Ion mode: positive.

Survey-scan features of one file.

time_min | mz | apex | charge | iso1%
15.08 | 593.596 | 1.5e1 | - | -
15.09 | 385.206 | 2.9e1 | - | -
15.09 | 506.476 | 2.1e1 | - | -
15.09 | 601.432 | 1.8e1 | - | -
15.09 | 713.491 | 3.9e1 | - | -
15.09 | 525.538 | 2.0e1 | - | -
15.09 | 648.654 | 1.8e1 | - | -
15.09 | 511.515 | 1.7e1 | - | -
15.10 | 533.431 | 5.2e1 | - | -
15.10 | 146.984 | 2.6e1 | - | -
15.10 | 101.014 | 2.2e1 | - | -
15.10 | 586.540 | 1.8e1 | - | -
15.10 | 504.463 | 1.6e1 | - | -
15.11 | 140.962 | 2.4e1 | - | -
15.11 | 354.941 | 2.2e1 | - | -
15.11 | 728.509 | 2.1e1 | - | -
15.11 | 496.250 | 2.1e1 | - | -
15.11 | 167.993 | 2.0e1 | - | -
15.11 | 610.631 | 1.7e1 | - | -
15.12 | 114.019 | 2.8e1 | - | -
15.12 | 632.622 | 2.0e1 | - | -
15.12 | 112.086 | 1.7e1 | - | -
15.13 | 733.463 | 3.1e1 | 1 | 41
15.13 | 580.226 | 2.8e1 | - | -
15.13 | 188.004 | 2.5e1 | - | -
15.13 | 604.592 | 2.2e1 | - | -
15.13 | 239.243 | 2.2e1 | - | -
15.13 | 484.488 | 2.1e1 | - | -
15.13 | 774.544 | 1.9e1 | - | -
15.13 | 554.445 | 1.8e1 | - | -
15.13 | 314.915 | 1.7e1 | - | -
15.14 | 100.963 | 2.8e1 | - | -
15.14 | 482.465 | 2.5e1 | - | -
15.14 | 156.997 | 2.2e1 | - | -
15.14 | 773.519 | 2.1e1 | - | -
15.14 | 927.232 | 1.7e1 | - | -
15.14 | 154.969 | 1.5e1 | - | -
15.15 | 115.969 | 6.6e1 | - | -
15.15 | 510.512 | 3.1e1 | - | -
15.15 | 615.438 | 2.5e1 | - | -
